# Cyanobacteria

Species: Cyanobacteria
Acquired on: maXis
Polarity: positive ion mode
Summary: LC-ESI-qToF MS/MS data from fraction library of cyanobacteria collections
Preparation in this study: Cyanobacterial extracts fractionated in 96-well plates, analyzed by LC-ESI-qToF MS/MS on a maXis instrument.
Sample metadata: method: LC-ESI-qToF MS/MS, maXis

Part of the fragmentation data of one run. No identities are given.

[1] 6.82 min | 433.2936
155.0659|6.8
181.1260|7.7
189.1302|6.5
204.8906|6.2
207.0701|6.5
232.0257|5.6
253.0667|6.5
341.0190|6.5
343.1761|6.6
354.1873|7.2
357.1788|8.6
388.1465|5.6
389.1352|9.5
390.0544|8.0
391.2345|7.4
418.2455|6.0
426.2488|7.2
433.2891|100.0

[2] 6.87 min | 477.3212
155.0710|2.3
215.0891|4.3
235.0338|1.8
254.1445|1.9
299.2018|1.8
337.1722|1.9
345.0556|1.8
363.2606|1.9
395.1299|2.0
404.2294|2.0
409.8266|1.8
463.3679|2.3
471.2841|2.1
471.9800|1.8
473.2347|1.9
475.2656|3.2
475.3046|3.3
477.3191|100.0

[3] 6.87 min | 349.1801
151.1138|8.1
175.1470|8.1
183.0032|10.3
192.9484|9.1
218.1755|8.1
257.9438|9.3
259.2463|8.3
270.3076|8.7
271.3177|8.9
274.1734|10.9
282.9190|8.5
286.8728|9.3
309.2142|10.3
311.1299|11.5
311.2317|8.7
318.1551|11.1
347.3627|9.1
349.1802|100.0

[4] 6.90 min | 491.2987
123.1104|6.6
135.0739|8.0
137.0448|7.6
155.0660|6.6
187.0395|6.7
193.1254|7.1
218.1960|7.4
241.0367|7.7
271.0484|8.4
288.9179|7.6
388.2958|8.4
391.1758|6.6
392.7479|6.9
431.2809|7.4
488.2498|8.7
489.3264|12.2
489.3850|6.6
491.2979|100.0

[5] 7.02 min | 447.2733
233.2036|1.4
245.1419|2.0
284.8706|1.5
335.1425|2.4
349.8895|1.4
351.0035|1.7
369.2903|2.0
370.2966|1.8
376.3222|1.5
379.3087|1.4
392.2511|1.5
407.2338|1.5
417.2410|1.6
428.3884|1.4
430.7644|1.4
442.2782|1.6
444.3334|2.2
447.2717|100.0

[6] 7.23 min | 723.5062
93.0689|62.0
234.1084|75.9
290.1652|67.1
301.9586|69.6
341.2249|60.7
370.1815|64.6
433.2255|74.7
441.8805|79.7
445.8051|60.7
561.4492|97.5
562.4490|68.4
571.4387|58.3
614.3748|96.2
615.3903|100.0
656.9637|73.4
705.4897|77.2
721.4577|81.0
723.5056|68.4

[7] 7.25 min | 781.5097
155.0673|9.5
189.1220|4.7
226.9577|8.3
242.9282|4.8
288.9225|7.6
296.9339|5.3
318.0875|4.9
327.1460|6.7
413.1737|5.7
471.3055|5.2
507.9884|4.9
511.2949|6.7
512.2893|4.9
560.7844|5.6
682.2026|5.3
777.4806|6.1
779.4785|9.4
781.5035|100.0

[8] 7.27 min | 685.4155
185.0417|7.8
197.0952|7.1
259.1151|7.8
261.1406|7.1
313.2720|7.5
347.0958|7.0
367.1364|8.6
393.2492|7.8
399.1956|8.1
422.8867|7.3
424.8986|9.6
430.1766|7.8
475.3346|7.3
497.3127|21.6
546.3441|7.0
592.4094|7.3
683.4244|13.3
685.4129|100.0

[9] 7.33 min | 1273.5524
216.0640|6.3
275.1201|6.9
282.0995|7.2
345.1518|7.6
362.9155|6.3
395.1615|8.0
427.2236|7.1
481.2059|8.0
739.3314|6.8
806.4248|7.9
815.3242|9.1
902.3949|8.2
998.4174|7.7
1140.8785|9.4
1160.4878|8.2
1187.7755|6.6
1195.2705|9.4
1273.5448|100.0

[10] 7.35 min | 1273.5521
118.0471|9.5
281.0938|9.3
410.1613|8.7
465.2549|7.7
482.2045|8.3
653.2881|8.1
686.3994|9.7
729.2888|13.7
735.3433|8.9
816.3460|8.1
828.1193|10.4
849.8228|8.7
912.3954|8.9
988.4222|8.1
1073.4325|8.1
1134.9642|8.1
1257.3787|7.9
1273.5409|100.0

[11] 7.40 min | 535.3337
139.0746|7.9
158.9639|8.1
226.9608|8.6
251.0732|7.6
277.1408|8.4
295.1979|7.6
323.1445|7.6
371.1705|8.1
391.2547|8.1
397.2043|11.1
420.3078|14.3
437.6863|8.3
490.8392|9.4
490.8833|8.8
505.2428|8.9
532.3779|12.6
533.3483|13.3
535.3295|100.0

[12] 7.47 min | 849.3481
140.0715|11.7
368.1359|12.1
431.2230|11.7
452.1561|11.9
471.1820|13.7
539.2078|28.8
693.7864|11.5
711.2842|15.7
781.4965|20.7
784.5251|12.1
840.5935|13.7
845.4807|12.1
846.3301|15.5
846.5131|18.9
846.8351|35.0
847.3632|13.5
847.3711|25.6
849.3472|100.0

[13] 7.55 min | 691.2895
155.0735|9.5
195.0612|13.5
235.0757|8.6
299.1140|21.1
309.1276|11.6
310.1383|8.9
367.1348|15.3
395.1683|15.4
482.2010|9.9
539.2056|9.4
557.2164|9.4
573.1913|9.0
596.2374|15.7
626.2362|9.5
688.2820|12.8
688.7666|15.1
689.2780|21.9
691.2885|100.0

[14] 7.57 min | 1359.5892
291.1867|3.5
312.1628|3.2
341.1588|3.8
414.1813|3.0
431.1899|3.0
539.4019|3.1
541.2061|3.0
643.2577|5.5
684.0961|3.3
730.2994|3.3
739.3176|4.0
815.3369|4.0
966.3831|3.1
997.4005|3.3
1073.4316|6.3
1325.8296|4.7
1340.3701|3.3
1359.5831|100.0

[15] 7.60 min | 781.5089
235.1983|5.5
241.1168|5.4
270.9826|5.3
273.1953|6.0
374.3013|5.7
441.9011|5.6
460.7277|6.3
470.3335|5.3
482.4135|5.5
509.2742|9.0
511.2893|22.4
512.2864|7.9
721.0885|5.5
768.3671|5.6
778.4459|9.0
778.4897|6.1
779.4907|75.1
781.5000|100.0

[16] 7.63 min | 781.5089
183.0622|8.0
196.1348|7.8
265.9573|12.1
323.1868|7.3
374.2974|8.8
421.1645|7.8
421.2400|7.0
509.2731|10.9
511.2915|27.5
512.2888|14.4
577.3049|7.6
617.4299|7.6
726.8608|8.0
778.3789|7.0
778.4434|10.0
778.4803|12.1
779.4886|64.6
781.5059|100.0

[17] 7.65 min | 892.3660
195.0605|6.9
400.2056|6.5
401.1139|6.8
407.1553|8.3
453.1635|8.7
470.1307|6.9
625.2438|8.7
711.2921|12.3
728.2679|7.0
754.3105|7.0
806.3145|9.0
847.4967|8.5
889.3555|13.3
889.5217|8.4
889.8522|16.6
890.3635|20.9
890.5752|7.3
892.3634|100.0

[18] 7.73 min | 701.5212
207.1759|2.1
226.9529|2.4
282.1325|2.0
293.1868|2.2
301.1738|2.1
314.2652|2.0
325.0967|2.0
425.1712|2.3
430.9296|2.3
447.2851|2.3
476.7996|2.0
477.2691|2.0
487.1723|2.2
610.6194|2.2
677.7646|2.3
699.4324|3.3
699.4973|3.0
701.5146|100.0

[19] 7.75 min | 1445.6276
53.9493|4.5
155.0694|4.3
226.9501|3.7
231.0686|3.6
259.1114|3.8
260.1151|3.5
345.1771|4.0
369.3016|4.4
481.2163|3.5
683.4084|3.6
729.3152|5.4
818.3074|3.6
988.4078|4.9
997.4511|4.0
1049.1947|3.7
1244.4175|5.3
1332.8086|3.8
1445.6251|100.0

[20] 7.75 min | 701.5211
158.9736|9.1
185.1307|11.8
204.1618|9.3
288.9222|9.5
308.2590|10.3
352.2309|9.3
369.2962|14.7
370.3005|10.5
370.3344|10.5
430.9038|8.6
454.7450|9.5
566.8860|9.1
595.2842|10.3
622.2015|9.3
699.2922|13.3
699.3987|16.6
699.4832|13.5
701.5140|100.0

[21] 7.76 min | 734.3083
195.0617|18.6
223.0912|14.6
223.2047|16.8
282.1001|15.1
309.2390|21.4
367.1309|20.4
369.2981|18.0
385.1445|22.8
395.1632|23.0
453.1713|15.8
539.2066|21.0
559.4322|23.6
577.4405|27.1
634.7546|17.4
730.4819|17.6
731.3014|22.6
731.7963|14.5
734.3010|100.0

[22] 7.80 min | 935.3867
128.9571|6.8
281.0992|8.5
373.1394|6.6
385.1446|13.2
407.1512|6.8
450.1449|6.6
453.1818|6.4
471.1799|12.6
539.2062|6.5
763.2007|6.4
798.3168|7.8
818.3473|6.9
840.3386|7.7
883.3618|10.4
889.3516|6.8
932.6230|7.2
933.5316|8.6
935.3802|100.0

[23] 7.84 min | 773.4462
165.0890|4.9
233.1942|5.0
235.1342|5.3
237.1803|6.1
240.9220|5.2
275.2418|5.4
307.1856|4.9
309.2471|6.9
312.2624|5.3
325.2344|6.1
462.8488|5.6
559.4430|6.5
560.4354|6.0
590.4722|5.0
769.4854|6.1
770.4833|7.5
771.4752|12.9
773.4412|100.0

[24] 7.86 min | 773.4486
108.0901|5.4
113.0602|4.7
158.9687|4.7
218.1958|4.6
285.2837|4.6
309.2332|6.8
321.2364|4.7
325.2368|11.2
399.7319|4.7
461.2960|5.1
577.4447|6.9
578.4289|5.7
752.5882|5.2
769.4299|4.8
769.4785|6.6
771.4872|15.6
771.5876|4.6
773.4434|100.0

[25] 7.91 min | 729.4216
97.1013|6.2
145.1022|7.0
175.0334|6.3
281.1437|6.5
285.2406|7.0
304.1131|6.3
362.3122|6.9
407.1911|6.6
415.1857|7.2
459.1352|6.6
520.3981|6.6
537.3737|7.6
643.3172|6.7
684.4520|6.5
702.5093|6.9
725.4711|8.0
727.4399|16.1
729.4161|100.0

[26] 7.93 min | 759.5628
155.0651|1.8
173.0761|1.7
215.1782|1.8
251.2023|1.7
307.2335|1.7
311.2548|5.7
312.2600|1.7
325.2355|2.1
326.2336|1.7
347.1768|1.4
431.1938|1.9
432.1879|1.8
561.4458|4.9
579.4497|1.6
704.9067|1.4
757.4092|1.4
757.4691|3.2
759.5580|100.0

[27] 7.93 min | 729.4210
125.0946|3.3
233.1864|4.0
257.2471|3.9
277.2133|3.1
311.2173|3.5
313.2640|3.0
329.2185|3.2
331.0954|3.5
399.9468|3.6
508.7105|4.3
607.3780|3.5
611.4067|3.3
632.5755|3.7
649.1207|3.4
709.4742|4.1
726.4773|5.8
727.4655|8.2
729.4148|100.0

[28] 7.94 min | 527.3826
135.0621|3.4
178.0699|6.9
191.0729|3.8
250.1779|3.8
262.1283|5.7
294.1281|3.6
317.1827|4.0
420.2339|4.1
426.1418|4.4
495.1160|3.5
495.3627|15.8
497.3699|9.3
498.3720|7.5
524.2192|3.6
524.3514|3.5
525.2897|8.5
525.8823|3.8
527.3809|100.0

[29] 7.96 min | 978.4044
155.0685|10.7
173.0853|16.5
191.0922|8.8
345.1700|8.8
367.1408|13.0
453.1766|13.3
487.1551|12.5
555.1616|15.6
625.2570|10.9
627.2760|9.1
711.2795|14.0
840.3487|10.2
970.4333|10.7
975.3837|12.8
975.9005|27.2
976.3694|14.4
976.4220|20.2
978.3984|100.0

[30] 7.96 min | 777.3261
309.1289|18.3
310.2386|11.6
385.1499|13.9
421.6505|11.2
453.1809|17.0
492.9045|12.2
507.1857|12.9
528.2097|12.0
557.2158|13.7
560.4261|12.7
561.4600|24.3
625.2626|23.9
625.7632|11.6
653.3009|13.7
725.3066|12.5
739.3264|14.3
775.5620|12.5
777.3214|100.0

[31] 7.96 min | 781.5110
196.0514|9.8
275.1991|10.7
281.1031|10.7
367.1342|10.1
453.1670|9.9
509.2708|25.7
510.2733|14.8
511.2848|45.7
512.2946|19.4
525.1996|11.1
625.2474|10.8
718.9313|9.5
777.3311|15.6
777.4769|28.4
777.8258|16.5
778.4775|25.5
779.4901|100.0
781.5022|89.5

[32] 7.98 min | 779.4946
130.0739|2.1
187.0450|2.1
266.1493|2.0
270.9796|3.0
309.2471|3.3
399.2152|2.0
414.2760|2.0
509.2705|6.7
510.2774|3.6
511.2888|13.3
512.2933|5.6
513.2797|3.0
525.2679|2.3
764.5660|2.0
777.3253|9.7
777.4769|19.4
777.8303|8.5
779.4929|100.0

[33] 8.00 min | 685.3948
145.0233|1.8
215.0617|3.0
280.1639|1.7
288.9294|1.7
301.2053|1.8
356.9158|1.9
409.2104|1.9
416.8834|2.0
504.8356|1.8
583.0872|1.8
613.5105|1.9
620.4859|1.7
643.9243|1.8
658.2552|1.8
681.4338|3.8
682.4324|2.7
683.4288|11.7
685.3921|100.0

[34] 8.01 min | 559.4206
129.0748|35.2
145.1048|45.8
149.1313|37.3
217.1947|31.7
348.2349|36.6
356.9046|51.4
398.2296|34.5
398.7273|45.8
497.3687|33.1
509.3037|32.4
509.3891|38.7
515.0465|33.1
527.3787|100.0
528.3970|81.7
529.4135|67.6
546.0135|37.3
556.5743|32.4
557.3926|47.9

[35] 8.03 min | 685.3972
150.0599|3.1
169.0818|5.3
234.1864|3.8
243.0866|3.1
277.8835|3.3
295.1432|4.1
336.1342|4.1
389.2299|4.6
454.8307|3.1
499.2349|3.4
519.7321|3.5
522.3625|3.2
569.2908|4.0
588.1783|4.3
646.3054|3.2
682.4575|3.3
683.4399|9.6
685.3924|100.0

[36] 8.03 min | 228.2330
98.0944|5.7
100.9715|5.9
109.8562|4.6
111.1114|4.7
128.9476|8.9
142.0121|5.2
145.9308|4.5
160.9903|4.9
167.0487|4.1
178.9950|4.5
181.9494|4.9
186.9559|5.5
194.0863|4.3
199.1317|4.6
206.1434|5.7
210.2210|5.1
215.1610|4.3
228.2321|100.0

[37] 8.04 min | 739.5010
95.0853|11.9
121.0990|18.1
135.1148|10.6
141.1272|9.3
205.1982|10.2
223.2040|20.3
233.1874|10.7
235.2041|21.1
309.2421|59.2
310.2448|42.7
311.2582|31.8
325.2360|88.7
326.2404|21.7
343.2453|10.5
559.4351|100.0
560.4391|44.8
561.4420|22.5
577.4513|24.6

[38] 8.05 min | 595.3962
109.1024|8.3
125.1059|9.7
151.0722|7.6
193.1254|8.0
223.0144|8.1
241.1264|7.6
247.1529|8.3
253.1208|8.5
309.2512|9.2
364.2172|8.3
445.3436|11.8
454.9538|8.3
463.3438|12.8
465.3879|8.6
467.1929|8.5
515.9594|8.3
575.4377|8.1
595.3978|100.0

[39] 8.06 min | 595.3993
171.0231|7.4
199.0783|7.6
260.1315|7.8
288.9294|7.8
299.0263|7.8
323.2231|9.3
405.3586|11.0
414.2220|11.9
445.3430|13.1
446.3458|13.8
511.2640|7.8
520.6125|8.8
525.2977|11.2
560.8742|10.0
576.4238|12.2
578.4589|7.8
592.3704|7.6
595.3950|100.0

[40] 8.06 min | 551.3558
127.0389|9.6
152.0375|10.2
227.9333|9.8
247.0496|10.2
291.3125|9.4
307.1571|12.4
313.2961|10.4
315.1306|10.6
398.2138|12.2
399.2431|11.2
405.3173|9.8
431.3223|9.2
449.3632|10.0
471.3669|13.1
475.3400|45.6
476.3413|20.3
529.0017|9.8
551.3521|100.0

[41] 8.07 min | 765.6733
129.9922|13.1
140.0810|15.1
180.0910|10.3
188.1790|10.7
226.9578|10.5
305.1628|11.6
334.2030|10.7
392.3300|10.3
394.3289|100.0
395.3349|60.1
435.3742|11.1
454.1729|10.5
493.3291|10.3
585.4205|12.0
724.2567|10.5
761.4798|12.0
763.4191|13.5
763.4572|18.6

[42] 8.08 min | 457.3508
252.0547|2.4
285.2066|2.2
306.1822|2.8
317.1866|2.7
333.1558|2.1
335.1969|4.3
363.8145|2.5
389.7312|2.4
399.7282|2.7
410.3263|2.3
415.3000|2.2
419.3593|2.3
430.2440|2.2
447.7655|2.4
452.9817|2.8
455.4020|2.2
455.7052|2.4
457.3508|100.0

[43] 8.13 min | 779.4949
289.1764|6.1
296.2486|6.5
323.2339|5.1
371.1320|4.7
473.2477|5.0
480.1960|6.0
495.2896|18.0
509.2683|13.7
510.2729|6.6
511.2932|23.3
512.2890|10.1
526.2620|4.9
551.3889|4.9
557.3965|5.3
578.4373|6.2
630.2009|5.2
777.4783|49.2
779.4910|100.0

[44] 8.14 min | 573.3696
93.0728|7.1
136.9214|6.6
149.0195|6.8
233.1945|8.5
251.2056|9.9
287.1836|7.7
300.2528|7.9
304.8882|6.8
309.2429|10.5
365.2624|6.8
441.8849|7.4
540.8221|6.6
554.8901|7.4
559.4304|15.9
568.6641|9.4
570.3359|7.6
571.3344|7.3
573.3664|100.0

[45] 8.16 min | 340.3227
104.0665|6.7
121.0980|7.8
135.1176|6.7
163.1462|9.7
192.1004|8.2
215.0352|7.8
229.0702|8.6
241.0858|7.8
244.0180|8.0
271.2152|9.2
281.1939|10.3
320.2276|7.6
323.2893|6.5
335.7069|6.7
338.3136|5.5
340.3202|100.0

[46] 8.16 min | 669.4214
116.9983|5.2
143.0811|5.4
155.1055|4.9
195.1071|9.3
226.9485|5.3
299.1464|4.8
362.2961|9.4
363.2070|4.9
400.9902|4.9
413.1743|13.4
497.1818|4.9
497.3055|15.4
498.3165|10.8
600.2901|4.9
604.8056|5.3
640.1867|5.3
667.4106|5.0
669.4178|100.0

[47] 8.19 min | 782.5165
133.0688|11.9
223.1031|13.6
254.1409|15.5
291.1150|12.1
307.1850|13.8
430.1031|12.6
434.3014|12.4
445.1828|11.9
495.2932|21.3
511.2858|28.8
512.2821|19.1
528.2930|27.4
576.2915|11.9
705.7256|15.7
778.4774|35.1
779.4863|100.0
780.4915|80.9
782.5082|40.0

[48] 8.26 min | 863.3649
155.0709|3.8
241.1047|3.8
309.1312|5.5
367.1313|4.7
385.1452|4.3
395.1673|13.7
396.1692|3.8
481.2057|5.5
567.2362|3.8
653.2684|7.9
712.2856|4.4
725.2975|4.4
859.5148|4.6
860.3518|8.6
860.8564|12.1
861.3652|10.2
861.4260|6.4
863.3591|100.0

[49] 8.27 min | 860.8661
278.0904|49.0
299.1117|96.8
309.1403|61.0
335.1221|61.0
395.1665|100.0
421.1651|48.4
471.1867|54.7
481.2066|66.8
539.2133|61.0
557.2216|47.4
567.2388|78.4
720.2858|56.8
722.3030|50.5
725.2993|56.3
739.3161|61.6
763.8032|55.8
768.3210|52.6
860.8561|83.2

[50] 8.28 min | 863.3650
155.0707|5.5
299.1072|5.8
385.1448|7.5
395.1709|11.3
441.2611|4.8
450.1729|6.7
471.1857|6.7
481.2014|7.3
567.2357|7.0
625.2548|5.7
682.2891|6.5
725.2865|6.4
860.3557|9.4
860.4774|5.0
860.8549|7.7
861.3572|11.5
861.5544|6.1
863.3578|100.0

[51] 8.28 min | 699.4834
138.0880|3.6
156.1034|4.1
211.2058|3.8
220.9327|3.3
226.9502|6.8
305.1519|3.2
391.2902|3.4
440.4170|3.1
443.2643|4.1
487.8138|3.1
542.4702|3.1
562.2222|3.3
573.3904|4.0
603.3918|3.7
679.6104|3.3
694.4567|3.5
697.4622|4.6
699.4796|100.0

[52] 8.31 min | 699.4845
158.9649|4.5
224.0228|3.5
226.9574|4.5
307.1405|3.0
391.2936|3.4
397.2252|5.0
498.9214|4.3
560.8533|3.3
566.8848|3.6
632.4756|3.4
632.5557|3.0
676.9467|3.0
679.4422|3.7
695.3963|3.0
696.4259|3.3
697.4068|5.2
697.4553|3.9
699.4768|100.0

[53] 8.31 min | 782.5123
185.0388|4.6
259.2013|4.6
291.1934|4.5
370.9362|5.0
495.2920|16.4
496.2886|4.7
509.2796|5.5
510.2769|8.9
511.2863|15.4
512.2938|8.5
513.2861|4.6
559.4512|4.6
718.9473|4.7
778.4808|20.6
779.4880|100.0
779.5950|4.5
780.4924|59.8
782.5097|33.5

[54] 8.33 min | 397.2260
272.1280|9.7
277.2204|5.7
284.1188|5.7
286.3103|5.8
289.1375|6.5
295.9678|6.7
307.1541|37.2
312.1419|6.4
316.1975|5.6
325.1669|7.1
326.1749|7.6
360.2098|6.2
379.2275|6.7
382.1982|5.7
389.2289|22.7
395.2211|5.6
395.3125|85.1
397.2249|100.0

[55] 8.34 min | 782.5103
140.0716|10.7
180.0884|12.0
185.1375|12.9
265.9774|10.7
303.0733|10.5
320.8731|12.9
412.1428|11.1
495.2881|25.3
509.2642|20.5
511.2848|23.8
512.2876|18.6
541.4797|13.1
564.7555|11.8
763.5508|12.0
778.4771|60.1
779.4871|100.0
780.4897|70.9
782.5078|45.4

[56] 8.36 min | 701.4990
135.0786|11.3
167.0488|11.7
173.0824|10.1
226.9557|18.6
271.2124|10.8
313.2716|10.6
383.3178|12.2
396.2426|9.7
473.2755|9.7
503.6516|10.6
553.2505|27.6
588.8930|12.4
630.4460|9.9
650.8724|9.9
698.4665|10.6
699.4260|17.0
699.4793|21.8
701.4953|100.0

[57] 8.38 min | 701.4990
173.0827|7.3
219.2115|9.1
226.9578|7.5
248.1269|6.2
255.1068|7.5
268.9914|6.2
280.1440|8.6
295.1158|6.9
333.1415|8.8
383.3159|11.6
397.7176|8.6
473.3022|7.3
509.1961|7.2
553.2554|13.5
553.3535|7.5
635.4880|6.4
699.4852|10.3
701.4998|100.0

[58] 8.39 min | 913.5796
153.0626|6.6
195.0691|7.3
226.9527|6.8
247.0153|7.1
281.1510|5.7
323.2232|5.6
383.3147|16.6
390.9752|5.6
522.5964|5.6
553.2530|100.0
554.2587|56.7
555.2657|5.7
556.2667|6.0
675.4982|6.4
777.4772|7.9
791.8421|5.9
798.2620|8.3
878.4481|5.9

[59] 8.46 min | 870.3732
136.0887|9.0
192.0535|10.0
226.9474|13.5
385.1631|10.3
539.2026|10.1
553.2590|9.0
675.2954|9.6
774.6467|10.6
801.3057|9.3
804.9718|9.0
866.3460|10.8
867.3601|14.5
867.4822|13.2
867.8434|8.8
867.8835|12.5
868.4058|18.2
868.5198|11.6
870.3693|100.0

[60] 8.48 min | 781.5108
243.0737|4.4
453.1708|4.3
454.1956|3.9
464.3184|4.0
475.1450|5.2
495.2998|7.1
509.2658|6.9
511.2876|7.1
512.2867|4.7
525.2674|4.3
527.2875|6.5
593.3577|4.1
645.8436|3.9
768.5264|3.9
777.4755|22.3
778.4803|15.5
779.4869|43.8
781.5046|100.0

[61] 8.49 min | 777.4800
217.2030|17.6
225.0902|13.1
226.9513|14.2
233.1576|15.9
281.0936|15.6
291.1922|15.6
305.1802|25.1
309.1280|13.1
397.1771|13.1
397.7206|14.2
493.2529|13.1
509.2696|23.4
511.2873|16.1
527.2827|13.6
639.3757|13.1
652.3948|13.1
711.2772|15.6
777.4780|100.0

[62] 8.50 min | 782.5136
243.0860|10.6
276.2397|6.0
303.0762|8.6
330.8959|6.6
495.2937|6.3
509.2807|6.6
511.2827|28.3
512.2853|8.1
527.2859|10.7
605.4210|12.4
606.4949|7.5
743.5243|6.8
757.9476|5.6
777.4793|6.0
778.4777|32.9
779.4894|100.0
780.4890|78.8
782.5055|94.6

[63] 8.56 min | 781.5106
151.1101|4.6
195.1077|5.0
235.2288|4.7
241.0735|4.9
303.0710|9.4
431.1511|4.6
495.2904|20.7
496.2915|8.9
509.2673|10.5
511.2834|15.0
512.2834|5.6
525.2634|5.7
527.2849|6.7
625.3511|5.8
777.4702|26.7
778.4777|28.9
779.4907|58.3
781.5082|100.0

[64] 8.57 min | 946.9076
155.0691|95.0
201.0486|100.0
368.1470|71.2
502.6908|62.5
522.6028|63.8
536.2121|72.5
541.3306|62.5
621.7301|62.5
653.2869|67.5
674.7784|66.3
718.2961|62.5
722.7980|65.0
811.3199|62.5
913.3774|82.5
913.8988|70.0
942.3854|76.3
943.9913|72.5
944.3660|65.0

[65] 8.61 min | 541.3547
171.0958|8.9
179.1146|7.1
221.1396|9.7
264.1041|6.4
286.3368|9.0
301.2084|6.9
336.9223|10.9
338.8686|7.9
355.1917|7.2
461.3571|30.0
481.1946|6.8
492.3476|6.4
498.5051|7.6
510.3502|6.4
539.2694|8.5
539.4476|7.7
539.4892|6.4
541.3520|100.0

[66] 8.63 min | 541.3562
142.9372|3.8
177.1090|3.9
212.0916|3.8
270.9659|3.6
325.1682|3.9
377.2988|3.6
461.3664|8.8
462.3641|9.6
479.2577|4.3
480.4836|3.8
507.8036|4.1
511.3888|5.3
520.0802|3.9
538.4789|3.7
539.2823|6.2
539.3270|6.2
539.3616|6.0
541.3515|100.0

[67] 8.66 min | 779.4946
147.0433|5.4
305.1797|8.1
307.1786|4.6
325.2330|4.4
373.2546|4.5
409.2097|4.4
439.2023|5.4
495.2912|13.4
496.2854|6.4
509.2747|7.1
511.2859|11.6
523.3115|4.6
525.2658|14.8
527.2830|8.1
535.4010|4.7
625.3566|5.5
777.4680|22.8
779.4892|100.0

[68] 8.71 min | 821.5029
194.1031|10.5
226.9520|18.3
247.2438|7.6
257.0657|9.1
265.1569|10.3
301.2056|8.5
311.2601|7.8
333.1816|8.0
362.1882|8.1
476.0969|7.6
497.3084|24.4
565.2646|12.3
593.2092|7.5
643.1222|9.0
735.4625|9.5
818.8560|8.3
819.4904|20.8
821.5052|100.0

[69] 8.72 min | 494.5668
158.9640|10.0
166.0856|12.3
226.9494|7.9
243.1279|8.3
265.1634|8.6
267.1537|8.1
272.7979|12.3
336.8024|8.6
351.2873|8.8
378.2090|7.9
387.1479|10.9
418.8854|12.7
419.2277|9.0
460.3613|10.4
478.3490|8.1
486.3435|8.1
488.2414|12.3
494.5675|100.0

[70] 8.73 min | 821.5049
95.0843|3.9
127.0389|4.4
137.0984|4.5
203.0348|4.0
221.1962|4.0
347.1901|6.8
381.2377|4.3
433.2507|4.1
475.3413|4.8
497.3105|12.4
499.3265|5.3
565.2625|9.3
629.4717|4.0
660.4580|5.3
817.5259|7.8
818.4916|5.3
819.4829|7.8
821.5005|100.0

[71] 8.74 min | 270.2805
115.9032|5.5
123.0817|6.3
160.8236|7.7
167.0281|5.0
170.1082|4.8
223.2046|10.3
248.1144|5.1
270.2776|100.0

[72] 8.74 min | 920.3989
155.0722|17.0
235.1651|10.6
257.0974|11.2
396.1751|15.3
401.2220|10.1
427.3282|11.6
487.1467|10.6
501.3477|12.3
563.4677|10.3
571.2422|13.4
669.2641|10.6
768.3461|10.3
781.5598|10.6
815.3851|11.9
857.3643|10.3
897.3719|10.6
918.5585|19.4
920.3970|100.0

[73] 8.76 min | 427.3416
146.0991|3.1
146.9833|3.2
220.0758|3.5
226.9576|3.2
257.2550|4.8
275.0277|3.1
296.1596|3.5
309.2372|3.9
331.2029|4.3
343.1323|3.8
349.7482|3.1
357.1303|3.4
413.8373|3.1
424.7426|3.5
425.2103|3.2
425.3458|3.7
425.7563|3.1
427.3390|100.0

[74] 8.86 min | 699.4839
234.1893|0.9
261.1435|0.9
305.1765|0.9
331.1918|1.4
362.9244|1.7
391.2790|3.1
406.0960|0.8
427.2850|0.9
430.9165|1.4
498.9143|0.9
517.3478|1.0
565.1854|0.9
566.3784|0.9
618.4794|0.8
643.5019|1.4
656.4791|1.2
697.4130|1.8
699.4808|100.0
